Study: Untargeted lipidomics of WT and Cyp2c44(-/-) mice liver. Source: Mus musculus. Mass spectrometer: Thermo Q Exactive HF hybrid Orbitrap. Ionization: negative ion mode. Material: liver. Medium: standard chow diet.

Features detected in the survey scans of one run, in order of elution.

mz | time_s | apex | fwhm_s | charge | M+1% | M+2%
697.526 | 390 | 4.7e5 | 20 | 1 | 52 | -
417.177 | 390 | 4.4e5 | 10 | - | - | -
435.188 | 390 | 4.4e5 | 8 | - | - | -
461.240 | 390 | 4.3e5 | 16 | - | - | -
884.492 | 390 | 4.1e5 | 6 | - | - | -
347.135 | 390 | 4.0e5 | 15 | - | - | -
353.306 | 390 | 3.8e5 | 5 | - | - | -
638.404 | 390 | 3.6e5 | 6 | - | - | -
463.220 | 390 | 3.6e5 | 8 | - | - | -
359.136 | 390 | 3.5e5 | 10 | - | - | -
564.272 | 390 | 3.5e5 | 7 | - | - | -
297.135 | 390 | 3.2e5 | 11 | - | - | -
489.271 | 390 | 3.1e5 | 8 | - | - | -
405.214 | 390 | 3.1e5 | 18 | - | - | -
599.453 | 390 | 3.1e5 | 19 | - | - | -
377.183 | 390 | 3.0e5 | 11 | - | - | -
415.162 | 390 | 3.0e5 | 13 | - | - | -
301.166 | 390 | 2.7e5 | 14 | - | - | -
541.448 | 390 | 2.7e5 | 31 | - | - | -
505.266 | 390 | 2.6e5 | 15 | - | - | -
327.109 | 390 | 2.5e5 | 16 | - | - | -
739.537 | 390 | 2.4e5 | 44 | - | - | -
531.317 | 390 | 2.4e5 | 12 | - | - | -
640.488 | 390 | 2.4e5 | 33 | - | - | -
427.198 | 390 | 2.3e5 | 6 | - | - | -
517.266 | 390 | 2.3e5 | 12 | - | - | -
425.292 | 390 | 2.2e5 | 13 | - | - | -
399.203 | 390 | 2.1e5 | 24 | - | - | -
305.125 | 390 | 2.0e5 | 25 | - | - | -
443.230 | 390 | 2.0e5 | 34 | - | - | -
463.291 | 391 | 1.2e6 | 7 | 1 | 27 | -
437.364 | 391 | 1.1e6 | 7 | - | - | -
810.493 | 391 | 1.1e6 | 6 | - | - | -
949.530 | 391 | 8.4e5 | 5 | - | - | -
981.520 | 391 | 5.4e5 | 11 | 1 | 57 | -
499.328 | 391 | 5.1e5 | 9 | - | - | -
317.161 | 391 | 5.1e5 | 10 | - | - | -
373.188 | 391 | 4.9e5 | 18 | - | - | -
511.328 | 391 | 4.8e5 | 10 | - | - | -
403.271 | 391 | 4.5e5 | 6 | - | - | -
653.500 | 391 | 4.4e5 | 29 | - | - | -
371.172 | 391 | 4.2e5 | 17 | - | - | -
628.362 | 391 | 3.8e5 | 5 | - | - | -
391.163 | 391 | 3.7e5 | 9 | - | - | -
442.072 | 391 | 3.4e5 | 5 | - | - | -
341.270 | 391 | 3.3e5 | 11 | - | - | -
357.193 | 391 | 3.2e5 | 18 | - | - | -
521.260 | 391 | 3.0e5 | 15 | - | - | -
275.150 | 391 | 2.8e5 | 19 | - | - | -
533.261 | 391 | 2.7e5 | 14 | - | - | -
325.130 | 391 | 2.3e5 | 25 | - | - | -
355.323 | 391 | 2.3e5 | 5 | - | - | -
389.219 | 391 | 2.1e5 | 11 | - | - | -
399.276 | 392 | 1.3e6 | 6 | - | - | -
417.287 | 392 | 9.9e5 | 6 | - | - | -
481.427 | 392 | 8.8e5 | 6 | - | - | -
443.302 | 392 | 7.7e5 | 6 | - | - | -
395.317 | 392 | 5.6e5 | 7 | - | - | -
339.291 | 392 | 4.7e5 | 11 | - | - | -
440.075 | 392 | 3.8e5 | 5 | - | - | -
515.323 | 392 | 3.7e5 | 9 | - | - | -
443.266 | 392 | 3.5e5 | 5 | - | - | -
513.453 | 392 | 3.2e5 | 7 | - | - | -
317.250 | 392 | 2.5e5 | 8 | - | - | -
606.342 | 393 | 5.5e5 | 8 | - | - | -
431.330 | 393 | 4.9e5 | 5 | - | - | -
711.505 | 393 | 1.8e5 | 15 | - | - | -
508.410 | 393 | 1.8e5 | 9 | - | - | -
449.268 | 395 | 4.7e5 | 3 | - | - | -
890.543 | 395 | 4.5e5 | 6 | - | - | -
213.077 | 395 | 3.3e5 | 106 | - | - | -
395.281 | 395 | 2.6e5 | 15 | - | - | -
515.388 | 395 | 2.5e5 | 14 | - | - | -
365.138 | 395 | 2.2e5 | 14 | - | - | -
620.357 | 396 | 3.9e5 | 8 | - | - | -
407.258 | 397 | 7.2e5 | 6 | - | - | -
630.378 | 397 | 4.1e5 | 9 | - | - | -
545.399 | 397 | 2.9e5 | 13 | - | - | -
900.564 | 397 | 1.9e5 | 5 | - | - | -
660.426 | 398 | 1.4e6 | 7 | 1 | 37 | -
606.378 | 398 | 5.1e5 | 6 | - | - | -
455.303 | 399 | 9.6e5 | 8 | 1 | 27 | -
429.175 | 399 | 9.4e5 | 6 | - | - | -
371.281 | 399 | 8.0e5 | 4 | - | - | -
433.282 | 399 | 5.7e5 | 7 | - | - | -
467.302 | 399 | 3.6e5 | 7 | - | - | -
872.532 | 399 | 3.1e5 | 16 | - | - | -
469.427 | 399 | 3.1e5 | 9 | - | - | -
491.278 | 399 | 3.0e5 | 13 | - | - | -
323.092 | 399 | 1.6e5 | 6 | - | - | -
894.502 | 399 | 1.4e5 | 14 | - | - | -
401.270 | 400 | 9.6e5 | 3 | - | - | -
375.255 | 400 | 6.4e5 | 4 | - | - | -
423.253 | 400 | 6.3e5 | 7 | - | - | -
427.307 | 400 | 6.2e5 | 9 | - | - | -
661.375 | 400 | 5.7e5 | 7 | 1 | 48 | -
627.352 | 400 | 5.7e5 | 4 | - | - | -
507.442 | 400 | 4.6e5 | 10 | - | - | -
239.129 | 400 | 1.4e5 | 7 | - | - | -
623.351 | 401 | 4.5e5 | 4 | - | - | -
890.469 | 401 | 1.7e5 | 15 | - | - | -
231.124 | 401 | 1.6e5 | 26 | - | - | -
223.134 | 403 | 1.1e5 | 17 | - | - | -
245.103 | 404 | 1.3e6 | 30 | - | - | -
483.333 | 404 | 1.2e6 | 6 | - | - | -
283.192 | 404 | 1.1e6 | 29 | - | - | -
411.313 | 404 | 1.0e6 | 21 | 1 | 24 | -
581.479 | 404 | 9.9e5 | 10 | 1 | 37 | -
881.499 | 404 | 9.5e5 | 4 | - | - | -
609.474 | 404 | 8.6e5 | 17 | 1 | 43 | -
623.490 | 404 | 8.3e5 | 11 | 1 | 46 | -
511.436 | 404 | 8.0e5 | 8 | 1 | 36 | -
501.308 | 404 | 6.7e5 | 8 | - | - | -
639.484 | 404 | 6.6e5 | 31 | - | - | -
499.329 | 404 | 6.5e5 | 8 | - | - | -
265.148 | 404 | 6.5e5 | 9 | - | - | -
613.509 | 404 | 5.9e5 | 4 | - | - | -
667.516 | 404 | 5.8e5 | 16 | 1 | 40 | -
579.463 | 404 | 5.8e5 | 27 | - | - | -
549.454 | 404 | 5.3e5 | 10 | 1 | 32 | -
554.451 | 404 | 4.9e5 | 9 | - | - | -
621.510 | 404 | 4.9e5 | 6 | - | - | -
591.464 | 404 | 4.8e5 | 10 | 1 | 39 | -
441.287 | 404 | 4.2e5 | 6 | - | - | -
577.484 | 404 | 4.1e5 | 10 | - | - | -
457.282 | 404 | 4.1e5 | 6 | - | - | -
723.542 | 404 | 4.0e5 | 10 | - | - | -
411.386 | 404 | 4.0e5 | 5 | - | - | -
597.474 | 404 | 3.9e5 | 31 | - | - | -
665.500 | 404 | 3.9e5 | 30 | - | - | -
732.447 | 404 | 3.8e5 | 5 | - | - | -
663.522 | 404 | 3.8e5 | 9 | - | - | -
201.077 | 404 | 3.5e5 | 109 | - | - | -
667.444 | 404 | 3.4e5 | 8 | - | - | -
649.505 | 404 | 3.4e5 | 30 | - | - | -
393.265 | 404 | 3.4e5 | 5 | - | - | -
327.146 | 404 | 3.4e5 | 30 | - | - | -
477.396 | 404 | 3.3e5 | 11 | - | - | -
451.307 | 404 | 3.2e5 | 6 | - | - | -
725.558 | 404 | 3.2e5 | 10 | - | - | -
709.526 | 404 | 2.9e5 | 30 | - | - | -
497.313 | 404 | 2.8e5 | 10 | - | - | -
683.440 | 404 | 2.8e5 | 7 | - | - | -
419.230 | 404 | 2.8e5 | 9 | - | - | -
605.480 | 404 | 2.6e5 | 10 | - | - | -
468.378 | 404 | 2.5e5 | 9 | - | - | -
311.151 | 404 | 2.4e5 | 27 | - | - | -
217.072 | 404 | 2.4e5 | 15 | - | - | -
245.067 | 404 | 2.2e5 | 14 | - | - | -
781.585 | 404 | 2.1e5 | 11 | - | - | -
511.366 | 404 | 2.1e5 | 6 | - | - | -
555.428 | 404 | 2.0e5 | 15 | - | - | -
735.543 | 404 | 2.0e5 | 13 | - | - | -
271.156 | 404 | 1.9e5 | 8 | - | - | -
754.468 | 404 | 1.8e5 | 7 | - | - | -
573.360 | 404 | 1.8e5 | 6 | - | - | -
225.114 | 404 | 1.7e5 | 10 | - | - | -
367.159 | 405 | 1.3e6 | 5 | - | - | -
436.321 | 405 | 1.0e6 | 5 | - | - | -
267.233 | 405 | 9.5e5 | 6 | - | - | -
467.411 | 405 | 7.8e5 | 7 | 1 | 35 | -
475.284 | 405 | 6.9e5 | 5 | 1 | 40 | -
215.093 | 405 | 6.7e5 | 61 | - | - | -
539.469 | 405 | 6.3e5 | 10 | 1 | 33 | -
523.473 | 405 | 6.2e5 | 9 | 1 | 48 | -
213.018 | 405 | 3.0e5 | 11 | - | - | -
784.479 | 405 | 2.8e5 | 11 | - | - | -
248.961 | 405 | 2.7e5 | 15 | - | - | -
581.515 | 405 | 2.7e5 | 9 | - | - | -
269.176 | 405 | 2.4e5 | 17 | - | - | -
217.108 | 405 | 2.2e5 | 31 | - | - | -
499.364 | 405 | 2.1e5 | 11 | - | - | -
667.389 | 407 | 4.9e5 | 5 | - | - | -
357.302 | 407 | 2.1e5 | 5 | - | - | -
277.123 | 407 | 2.1e5 | 5 | - | - | -
541.369 | 408 | 5.4e5 | 3 | - | - | -
760.479 | 409 | 1.3e6 | 5 | 1 | 48 | -
477.305 | 409 | 7.3e5 | 6 | - | - | -
655.362 | 409 | 6.3e5 | 5 | - | - | -
721.361 | 409 | 6.2e5 | 7 | 1 | 49 | -
491.412 | 411 | 6.0e5 | 9 | 1 | 34 | -
500.397 | 411 | 3.1e5 | 5 | - | - | -
931.520 | 412 | 4.1e5 | 9 | 1 | 55 | -
809.480 | 412 | 1.2e5 | 8 | - | - | -
327.255 | 413 | 6.3e5 | 7 | - | - | -
502.303 | 413 | 2.0e5 | 9 | - | - | -
899.553 | 413 | 1.4e5 | 10 | - | - | -
421.370 | 414 | 7.7e5 | 6 | - | - | -
914.542 | 414 | 5.1e5 | 7 | 1 | 56 | -
405.176 | 414 | 4.2e5 | 6 | - | - | -
654.540 | 414 | 1.7e5 | 13 | - | - | -
593.423 | 414 | 1.6e5 | 7 | - | - | -
727.573 | 414 | 1.5e5 | 14 | - | - | -
751.574 | 414 | 1.4e5 | 8 | - | - | -
918.577 | 414 | 1.3e5 | 8 | - | - | -
497.422 | 415 | 1.4e6 | 15 | 1 | 32 | -
431.191 | 415 | 1.3e6 | 5 | 1 | 28 | -
377.271 | 415 | 8.0e5 | 5 | - | - | -
850.547 | 415 | 6.6e5 | 8 | 1 | 50 | -
419.354 | 415 | 6.1e5 | 5 | - | - | -
553.485 | 415 | 4.0e5 | 23 | 1 | 42 | -
393.243 | 415 | 3.1e5 | 7 | - | - | -
525.381 | 415 | 2.5e5 | 3 | - | - | -
639.520 | 415 | 2.5e5 | 10 | - | - | -
239.129 | 415 | 1.1e5 | 13 | - | - | -
774.494 | 416 | 1.3e6 | 4 | 1 | 41 | -
385.297 | 416 | 3.8e5 | 5 | - | - | -
655.401 | 416 | 1.8e5 | 9 | - | - | -
241.145 | 416 | 1.2e5 | 12 | - | - | -
573.430 | 416 | 1.1e5 | 12 | - | - | -
420.261 | 416 | 1.1e5 | 6 | - | - | -
735.376 | 420 | 1.0e6 | 6 | 1 | 50 | -
425.402 | 420 | 1.0e6 | 11 | 1 | 34 | -
297.244 | 420 | 7.7e5 | 11 | - | - | -
890.544 | 420 | 7.3e5 | 5 | - | - | -
575.374 | 420 | 7.0e5 | 8 | - | - | -
635.453 | 420 | 3.7e5 | 13 | - | - | -
395.281 | 420 | 3.5e5 | 4 | - | - | -
826.487 | 421 | 1.4e6 | 11 | 1 | 53 | -
403.271 | 421 | 1.1e6 | 8 | - | - | -
882.552 | 421 | 1.0e6 | 17 | 1 | 47 | -
414.306 | 421 | 9.4e5 | 4 | - | - | -
323.260 | 421 | 8.6e5 | 5 | - | - | -
505.427 | 421 | 7.5e5 | 11 | 1 | 39 | -
946.604 | 421 | 5.2e5 | 4 | - | - | -
511.403 | 421 | 4.4e5 | 14 | - | - | -
874.548 | 421 | 4.3e5 | 5 | 1 | 53 | -
483.443 | 421 | 4.3e5 | 14 | - | - | -
886.510 | 421 | 4.0e5 | 19 | 1 | 44 | -
439.307 | 421 | 3.7e5 | 19 | - | - | -
481.393 | 421 | 3.7e5 | 15 | - | - | -
435.349 | 421 | 2.9e5 | 8 | - | - | -
459.297 | 421 | 2.9e5 | 5 | - | - | -
275.150 | 421 | 2.9e5 | 6 | - | - | -
861.571 | 421 | 2.2e5 | 10 | - | - | -
935.548 | 421 | 2.0e5 | 11 | - | - | -
293.249 | 421 | 2.0e5 | 6 | - | - | -
450.336 | 422 | 1.2e6 | 4 | - | - | -
534.357 | 422 | 1.0e6 | 5 | - | - | -
836.510 | 422 | 8.2e5 | 8 | 1 | 51 | -
521.458 | 422 | 7.2e5 | 8 | - | - | -
852.504 | 422 | 6.2e5 | 9 | 1 | 54 | -
379.286 | 422 | 3.3e5 | 4 | - | - | -
389.219 | 422 | 2.0e5 | 7 | - | - | -
535.437 | 423 | 1.3e6 | 6 | 1 | 37 | -
622.409 | 423 | 1.1e6 | 5 | - | - | -
820.515 | 423 | 1.1e6 | 10 | - | - | -
862.510 | 423 | 9.1e5 | 8 | 1 | 43 | -
664.381 | 423 | 8.3e5 | 4 | - | - | -
625.505 | 423 | 7.6e5 | 16 | 1 | 34 | 28
329.161 | 423 | 7.6e5 | 9 | - | - | -
451.380 | 423 | 6.9e5 | 13 | - | - | -
229.108 | 423 | 6.6e5 | 9 | - | - | -
403.198 | 423 | 6.5e5 | 10 | - | - | -
367.322 | 423 | 6.2e5 | 7 | - | - | -
359.172 | 423 | 5.8e5 | 9 | - | - | -
665.536 | 423 | 5.1e5 | 9 | 1 | 46 | -
373.187 | 423 | 5.1e5 | 8 | - | - | -
387.203 | 423 | 5.1e5 | 10 | - | - | -
361.151 | 423 | 4.7e5 | 9 | - | - | -
417.178 | 423 | 4.3e5 | 10 | - | - | -
299.187 | 423 | 4.2e5 | 10 | - | - | -
339.291 | 423 | 4.0e5 | 6 | - | - | -
343.140 | 423 | 4.0e5 | 9 | - | - | -
653.536 | 423 | 4.0e5 | 40 | - | - | -
437.365 | 423 | 3.9e5 | 12 | - | - | -
417.214 | 423 | 3.9e5 | 7 | - | - | -
653.373 | 423 | 3.7e5 | 4 | - | - | -
441.323 | 423 | 3.6e5 | 4 | - | - | -
347.136 | 423 | 3.6e5 | 9 | - | - | -
709.563 | 423 | 3.4e5 | 26 | - | - | -
375.203 | 423 | 3.4e5 | 8 | - | - | -
457.318 | 423 | 3.2e5 | 4 | - | - | -
331.177 | 423 | 3.2e5 | 10 | - | - | -
663.521 | 423 | 3.1e5 | 12 | - | - | -
699.433 | 423 | 3.0e5 | 5 | - | - | -
587.432 | 423 | 2.9e5 | 6 | - | - | -
447.188 | 423 | 2.8e5 | 8 | - | - | -
363.167 | 423 | 2.8e5 | 5 | - | - | -
776.490 | 423 | 2.8e5 | 8 | - | - | -
601.388 | 423 | 2.8e5 | 6 | - | - | -
471.333 | 423 | 2.5e5 | 4 | - | - | -
908.567 | 423 | 2.4e5 | 17 | - | - | -
293.179 | 423 | 2.4e5 | 16 | - | - | -
297.135 | 423 | 2.3e5 | 16 | - | - | -
483.333 | 423 | 2.3e5 | 7 | - | - | -
421.209 | 423 | 2.1e5 | 7 | - | - | -
669.458 | 423 | 2.1e5 | 4 | - | - | -
488.342 | 424 | 1.2e6 | 5 | - | - | -
609.510 | 424 | 1.1e6 | 8 | 1 | 50 | -
447.333 | 424 | 1.1e6 | 4 | - | - | -
377.273 | 424 | 8.9e5 | 8 | - | - | -
509.330 | 424 | 8.5e5 | 4 | - | - | -
665.427 | 424 | 8.2e5 | 9 | 1 | 54 | -
649.432 | 424 | 7.7e5 | 6 | 1 | 37 | -
854.519 | 424 | 7.4e5 | 9 | 1 | 48 | -
579.499 | 424 | 6.8e5 | 8 | 1 | 35 | -
331.141 | 424 | 6.5e5 | 9 | - | - | -
419.193 | 424 | 6.5e5 | 9 | - | - | -
635.417 | 424 | 5.7e5 | 7 | - | - | -
881.499 | 424 | 5.4e5 | 4 | - | - | -
681.423 | 424 | 5.2e5 | 7 | - | - | -
681.531 | 424 | 4.9e5 | 15 | 1 | 52 | -
477.235 | 424 | 4.4e5 | 8 | - | - | -
611.489 | 424 | 4.1e5 | 23 | - | - | -
594.482 | 424 | 4.0e5 | 8 | - | - | -
415.198 | 424 | 3.8e5 | 6 | - | - | -
856.535 | 424 | 3.8e5 | 16 | - | - | -
369.301 | 424 | 3.6e5 | 12 | - | - | -
313.130 | 424 | 3.5e5 | 12 | - | - | -
387.167 | 424 | 3.5e5 | 8 | - | - | -
391.162 | 424 | 3.5e5 | 10 | - | - | -
333.120 | 424 | 3.4e5 | 10 | - | - | -
403.162 | 424 | 3.3e5 | 13 | - | - | -
721.563 | 424 | 3.3e5 | 10 | - | - | -
459.224 | 424 | 3.3e5 | 10 | - | - | -
435.188 | 424 | 3.3e5 | 11 | - | - | -
575.469 | 424 | 3.0e5 | 13 | - | - | -
257.140 | 424 | 2.9e5 | 17 | - | - | -
389.146 | 424 | 2.6e5 | 9 | - | - | -
361.187 | 424 | 2.5e5 | 12 | - | - | -
521.261 | 424 | 2.3e5 | 7 | - | - | -
565.484 | 425 | 1.3e6 | 7 | 1 | 41 | -
595.495 | 425 | 1.0e6 | 19 | 1 | 37 | -
507.442 | 425 | 1.0e6 | 12 | - | - | -
607.494 | 425 | 8.4e5 | 9 | 1 | 52 | -
651.521 | 425 | 7.6e5 | 9 | 1 | 40 | -
345.156 | 425 | 7.0e5 | 9 | - | - | -
375.167 | 425 | 6.7e5 | 9 | - | - | -
746.498 | 425 | 6.7e5 | 6 | - | - | -
265.148 | 425 | 6.5e5 | 16 | - | - | -
569.479 | 425 | 6.2e5 | 17 | - | - | -
838.524 | 425 | 6.1e5 | 8 | 1 | 48 | -
683.438 | 425 | 5.9e5 | 8 | - | - | -
651.448 | 425 | 5.8e5 | 9 | - | - | -
555.464 | 425 | 5.8e5 | 17 | - | - | -
381.338 | 425 | 5.6e5 | 9 | - | - | -
637.505 | 425 | 5.4e5 | 13 | 1 | 49 | -
433.209 | 425 | 4.7e5 | 8 | - | - | -
431.230 | 425 | 4.5e5 | 8 | - | - | -
425.365 | 425 | 4.4e5 | 6 | - | - | -
317.161 | 425 | 4.4e5 | 10 | - | - | -
667.550 | 425 | 4.3e5 | 12 | - | - | -
744.484 | 425 | 4.3e5 | 6 | - | - | -
373.151 | 425 | 4.3e5 | 9 | - | - | -
792.483 | 425 | 4.3e5 | 10 | - | - | -
739.573 | 425 | 4.2e5 | 12 | - | - | -
417.287 | 425 | 4.2e5 | 7 | - | - | -
401.183 | 425 | 4.1e5 | 12 | - | - | -
461.240 | 425 | 4.0e5 | 12 | - | - | -
693.531 | 425 | 3.8e5 | 12 | - | - | -
475.327 | 425 | 3.7e5 | 4 | - | - | -
483.407 | 425 | 3.7e5 | 9 | - | - | -
391.199 | 425 | 3.6e5 | 8 | - | - | -
333.156 | 425 | 3.6e5 | 9 | - | - | -
347.172 | 425 | 3.5e5 | 11 | - | - | -
447.224 | 425 | 3.4e5 | 12 | - | - | -
309.174 | 425 | 3.4e5 | 8 | - | - | -
737.557 | 425 | 3.3e5 | 7 | - | - | -
463.220 | 425 | 3.2e5 | 7 | - | - | -
371.172 | 425 | 3.2e5 | 7 | - | - | -
357.193 | 425 | 3.1e5 | 10 | - | - | -
683.545 | 425 | 3.0e5 | 19 | - | - | -
359.136 | 425 | 2.9e5 | 10 | - | - | -
301.094 | 425 | 2.9e5 | 9 | - | - | -
691.552 | 425 | 2.8e5 | 7 | - | - | -
353.307 | 425 | 2.6e5 | 8 | - | - | -
413.183 | 425 | 2.5e5 | 16 | - | - | -
705.568 | 425 | 2.3e5 | 12 | - | - | -
765.590 | 425 | 2.0e5 | 20 | - | - | -
828.503 | 426 | 1.1e6 | 9 | 1 | 40 | -
319.265 | 426 | 1.0e6 | 7 | - | - | -
367.286 | 426 | 9.9e5 | 10 | - | - | -
949.530 | 426 | 9.6e5 | 12 | 1 | 58 | 25
577.484 | 426 | 8.8e5 | 9 | 1 | 42 | -
772.514 | 426 | 7.9e5 | 6 | - | - | -
663.411 | 426 | 7.3e5 | 5 | 1 | 48 | -
821.517 | 426 | 6.6e5 | 10 | - | - | -
311.170 | 426 | 6.5e5 | 9 | - | - | -
770.498 | 426 | 6.3e5 | 5 | 1 | 68 | -
786.494 | 426 | 6.0e5 | 7 | - | - | -
898.548 | 426 | 5.9e5 | 7 | - | - | -
667.443 | 426 | 5.9e5 | 9 | - | - | -
389.183 | 426 | 5.4e5 | 10 | - | - | -
325.185 | 426 | 5.2e5 | 9 | - | - | -
723.579 | 426 | 4.4e5 | 10 | - | - | -
591.499 | 426 | 4.3e5 | 9 | - | - | -
497.350 | 426 | 4.2e5 | 7 | - | - | -
914.540 | 426 | 4.1e5 | 6 | - | - | -
679.551 | 426 | 3.9e5 | 12 | - | - | -
297.154 | 426 | 3.8e5 | 8 | - | - | -
707.547 | 426 | 3.7e5 | 10 | - | - | -
329.125 | 426 | 3.7e5 | 10 | - | - | -
423.351 | 426 | 3.5e5 | 8 | - | - | -
315.110 | 426 | 3.3e5 | 12 | - | - | -
641.500 | 426 | 3.1e5 | 12 | - | - | -
341.125 | 426 | 3.0e5 | 10 | - | - | -
377.183 | 426 | 3.0e5 | 7 | - | - | -
677.536 | 426 | 2.9e5 | 10 | - | - | -
751.574 | 426 | 2.8e5 | 12 | - | - | -
